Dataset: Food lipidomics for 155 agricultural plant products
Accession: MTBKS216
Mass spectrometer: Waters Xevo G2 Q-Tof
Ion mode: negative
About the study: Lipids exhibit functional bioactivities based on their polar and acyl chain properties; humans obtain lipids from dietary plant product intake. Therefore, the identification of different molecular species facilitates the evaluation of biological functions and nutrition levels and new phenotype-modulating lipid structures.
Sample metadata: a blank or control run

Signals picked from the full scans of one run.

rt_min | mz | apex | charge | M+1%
7.66 | 146.968 | 3.7e2 | - | -
7.66 | 120.060 | 9.1e1 | - | -
7.66 | 142.877 | 2.4e2 | - | -
7.66 | 430.627 | 9.6e1 | - | -
7.67 | 195.815 | 3.1e2 | - | -
7.67 | 199.809 | 1.8e2 | - | -
7.67 | 182.842 | 1.4e2 | - | -
7.68 | 148.053 | 1.2e2 | - | -
7.68 | 169.881 | 1.1e2 | - | -
7.68 | 137.036 | 8.9e1 | - | -
7.68 | 320.714 | 3.0e2 | - | -
7.68 | 243.904 | 2.6e2 | - | -
7.69 | 146.964 | 2.4e2 | - | -
7.69 | 142.883 | 2.0e2 | - | -
7.69 | 106.041 | 1.2e2 | - | -
7.70 | 134.037 | 1.9e2 | - | -
7.70 | 122.040 | 1.9e2 | - | -
7.70 | 288.758 | 7.2e1 | - | -
7.71 | 101.936 | 6.3e1 | - | -
7.71 | 219.850 | 3.0e2 | - | -
7.71 | 100.934 | 2.8e2 | - | -
7.72 | 161.892 | 9.2e1 | - | -
7.72 | 261.899 | 7.8e1 | - | -
7.73 | 344.192 | 1.3e2 | - | -
7.73 | 137.016 | 1.1e2 | - | -
7.74 | 195.808 | 3.2e2 | - | -
7.74 | 107.027 | 1.8e2 | - | -
7.75 | 124.058 | 2.0e2 | - | -
7.75 | 112.986 | 6.1e1 | - | -
7.75 | 255.828 | 2.1e2 | - | -
7.75 | 187.940 | 1.8e2 | - | -
7.76 | 142.886 | 3.8e2 | - | -
7.77 | 199.804 | 2.8e2 | - | -
7.78 | 324.722 | 3.1e2 | - | -
7.78 | 288.753 | 1.0e2 | - | -
7.79 | 134.037 | 1.7e2 | - | -
7.79 | 177.862 | 9.3e1 | - | -
7.79 | 181.937 | 2.9e2 | - | -
7.79 | 102.935 | 1.1e2 | - | -
7.80 | 137.037 | 7.5e1 | - | -
